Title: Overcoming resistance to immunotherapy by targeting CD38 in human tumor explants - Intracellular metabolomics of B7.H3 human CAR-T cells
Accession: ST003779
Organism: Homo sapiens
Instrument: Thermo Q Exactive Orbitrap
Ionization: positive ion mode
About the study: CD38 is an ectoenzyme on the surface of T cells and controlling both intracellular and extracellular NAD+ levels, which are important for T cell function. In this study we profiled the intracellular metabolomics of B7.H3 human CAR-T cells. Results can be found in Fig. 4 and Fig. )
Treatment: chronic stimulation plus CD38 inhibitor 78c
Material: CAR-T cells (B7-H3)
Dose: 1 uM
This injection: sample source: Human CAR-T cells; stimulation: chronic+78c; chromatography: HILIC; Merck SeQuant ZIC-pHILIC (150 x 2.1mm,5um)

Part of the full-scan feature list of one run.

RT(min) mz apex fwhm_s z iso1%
5.25 174.149 2.8e5 79 - -
5.26 167.082 2.3e6 22 - -
5.26 102.055 2.0e6 22 - -
5.26 294.155 1.1e6 38 - -
5.26 138.055 8.9e5 24 - -
5.26 124.040 8.8e5 16 - -
5.26 302.135 6.2e5 20 - -
5.26 282.119 5.5e5 31 - -
5.26 251.038 5.3e5 44 - -
5.26 276.145 5.0e5 37 - -
5.26 184.061 4.6e5 28 - -
5.26 158.112 3.7e5 6 - -
5.26 103.039 3.4e5 38 - -
5.26 142.074 3.0e5 19 - -
5.26 272.129 2.8e5 7 - -
5.26 262.165 2.7e5 23 - -
5.28 273.126 1.0e6 10 1 15
5.28 173.086 7.6e5 3 - -
5.30 415.099 1.9e6 41 - -
5.30 252.034 1.7e6 51 - -
5.30 247.093 1.6e6 19 - -
5.30 224.053 6.7e5 14 - -
5.30 335.072 5.3e5 29 - -
5.30 253.080 3.6e5 23 - -
5.30 456.155 3.0e5 36 - -
5.30 185.084 2.8e5 13 - -
5.32 437.081 7.7e5 41 - -
5.32 160.061 5.2e5 28 - -
5.32 310.114 3.6e5 52 - -
5.32 266.105 2.6e5 9 - -
5.34 86.060 8.5e5 14 - -
5.34 176.093 7.6e5 55 - -
5.34 117.066 7.5e5 5 - -
5.34 308.118 6.3e5 49 - -
5.34 145.097 6.3e5 5 - -
5.34 115.087 6.1e5 5 - -
5.34 109.076 5.8e5 29 - -
5.34 217.120 4.6e5 3 - -
5.34 185.104 3.7e5 14 - -
5.34 206.066 2.8e5 109 - -
5.36 138.075 7.8e5 19 - -
5.36 251.070 6.6e5 15 - -
5.36 148.055 3.8e5 26 - -
5.36 312.119 2.7e5 74 - -
5.36 272.075 2.4e5 33 - -
5.36 255.145 2.3e5 40 - -
5.38 174.090 1.3e6 16 - -
5.38 108.068 6.0e5 17 - -
5.40 329.116 5.7e5 12 1 28
5.40 323.088 2.6e5 56 - -
5.42 234.098 9.1e5 54 - -
5.42 322.094 6.2e5 9 - -
5.42 408.058 2.8e5 7 - -
5.42 149.058 2.8e5 56 - -
5.42 199.089 2.8e5 14 - -
5.42 303.087 2.6e5 7 - -
5.44 304.084 8.8e5 12 - -
5.44 321.082 5.9e5 28 - -
5.44 420.151 4.7e5 20 - -
5.44 303.100 2.7e5 43 - -
5.46 139.113 4.1e5 6 - -
5.46 87.044 2.8e5 20 - -
5.48 86.060 1.4e6 26 - -
5.48 148.067 3.5e5 35 - -
5.48 139.127 3.0e5 15 - -
5.50 140.107 2.3e6 13 - -
5.52 427.168 8.4e5 19 - -
5.52 91.107 5.8e5 16 - -
5.52 377.251 4.9e5 15 - -
5.52 370.234 2.9e5 19 - -
5.54 180.146 5.3e5 14 - -
5.54 198.113 3.1e5 78 - -
5.54 251.135 2.6e5 13 - -
5.54 308.620 2.4e5 36 - -
5.55 212.199 3.5e5 16 - -
5.55 139.124 3.3e5 19 - -
5.57 85.076 1.9e6 5 - -
5.57 153.066 1.9e6 23 - -
5.57 101.071 1.6e6 13 - -
5.57 103.087 1.3e6 5 - -
5.57 328.103 3.5e5 28 - -
5.57 337.115 3.0e5 54 - -
5.61 159.077 7.3e5 17 - -
5.61 168.069 6.0e5 53 - -
5.61 115.123 4.0e5 69 - -
5.63 227.087 7.6e5 14 - -
5.63 212.104 5.7e5 26 - -
5.63 200.165 2.9e5 106 - -
5.65 281.135 9.9e5 42 - -
5.65 338.146 3.3e5 33 - -
5.65 343.114 2.8e5 40 - -
5.65 148.055 2.7e5 20 - -
5.67 203.093 2.5e5 16 - -
5.71 285.108 9.4e5 21 - -
5.71 315.119 3.6e5 105 - -
5.71 123.041 3.3e5 84 - -
5.71 324.093 3.2e5 48 - -
5.73 163.072 1.3e6 19 - -
5.73 184.108 1.2e6 26 - -
5.73 128.082 9.4e5 17 - -
5.73 190.098 7.8e5 19 - -
5.73 286.140 7.1e5 21 - -
5.73 134.072 6.8e5 12 - -
5.73 263.125 5.4e5 16 - -
5.73 307.114 4.9e5 16 - -
5.73 261.121 4.4e5 66 - -
5.73 218.140 3.6e5 7 - -
5.73 243.135 3.5e5 13 - -
5.73 182.129 3.5e5 15 - -
5.73 151.062 3.2e5 9 - -
5.73 225.135 3.1e5 26 - -
5.73 199.120 3.0e5 9 - -
5.73 147.077 2.9e5 34 - -
5.73 120.056 2.8e5 19 - -
5.73 219.136 2.7e5 12 - -
5.73 164.056 2.6e5 15 - -
5.75 145.061 4.1e5 23 - -
5.75 252.098 2.7e5 33 - -
5.77 179.093 2.3e6 7 - -
5.77 122.072 2.3e6 13 - -
5.77 136.087 2.2e6 8 - -
5.77 123.067 2.0e6 7 - -
5.77 193.109 2.0e6 6 - -
5.77 126.066 2.0e6 22 - -
5.77 163.098 1.9e6 12 - -
5.77 149.083 1.7e6 8 - -
5.77 155.093 1.6e6 6 - -
5.77 167.093 1.6e6 7 - -
5.77 207.124 1.6e6 8 - -
5.77 175.098 1.6e6 7 - -
5.77 152.082 1.5e6 23 - -
5.77 181.109 1.5e6 6 - -
5.77 170.093 1.4e6 17 - -
5.77 138.067 1.4e6 16 - -
5.77 156.077 1.4e6 7 - -
5.77 208.120 1.4e6 6 - -
5.77 165.114 1.3e6 8 - -
5.77 165.077 1.3e6 8 - -
5.77 220.120 1.3e6 6 - -
5.77 202.109 1.2e6 6 - -
5.77 194.104 1.2e6 7 - -
5.77 206.104 1.2e6 7 - -
5.77 169.109 1.2e6 7 - -
5.77 164.093 1.2e6 7 - -
5.77 139.098 1.1e6 8 - -
5.77 243.098 1.1e6 6 - -
5.77 218.104 1.1e6 6 - -
5.77 150.103 1.1e6 8 - -
5.77 191.093 1.0e6 12 - -
5.77 232.120 1.0e6 7 - -
5.77 178.109 1.0e6 8 - -
5.77 145.097 9.9e5 6 - -
5.77 117.066 9.6e5 7 - -
5.77 209.104 9.3e5 7 - -
5.77 188.093 9.2e5 13 - -
5.77 153.077 9.2e5 8 - -
5.77 177.114 9.2e5 7 - -
5.77 197.104 9.1e5 6 - -
5.77 205.109 9.0e5 7 - -
5.77 111.092 8.9e5 18 - -
5.77 142.061 8.8e5 6 - -
5.77 187.098 8.7e5 6 - -
5.77 144.113 8.6e5 8 - -
5.77 236.115 8.4e5 8 - -
5.77 138.103 8.4e5 17 - -
5.77 141.077 8.2e5 12 - -
5.77 115.087 8.1e5 8 - -
5.77 168.077 8.0e5 8 - -
5.77 161.083 8.0e5 8 - -
5.77 142.098 8.0e5 12 - -
5.77 114.066 7.9e5 13 - -
5.77 148.087 7.9e5 14 - -
5.77 178.098 7.8e5 13 - -
5.77 102.066 7.8e5 6 - -
5.77 195.088 7.8e5 7 - -
5.77 183.124 7.8e5 7 - -
5.77 216.125 7.8e5 7 - -
5.77 173.083 7.7e5 7 - -
5.77 259.130 7.2e5 6 - -
5.77 183.088 6.9e5 11 - -
5.77 124.051 6.8e5 7 - -
5.77 250.130 6.8e5 15 - -
5.77 223.119 6.8e5 7 - -
5.77 131.082 6.8e5 7 - -
5.77 189.114 6.7e5 8 - -
5.77 224.115 6.7e5 8 - -
5.77 130.098 6.7e5 6 - -
5.77 229.120 6.7e5 6 - -
5.77 234.135 6.6e5 11 - -
5.77 195.125 6.6e5 12 - -
5.77 211.119 6.6e5 6 - -
5.77 247.131 6.5e5 8 - -
5.77 273.146 6.4e5 12 - -
5.77 116.082 6.3e5 8 - -
5.77 192.088 6.3e5 20 - -
5.77 246.135 5.9e5 15 - -
5.77 177.077 5.9e5 11 - -
5.77 221.104 5.8e5 14 - -
5.77 150.067 5.8e5 11 - -
5.77 248.115 5.7e5 8 - -
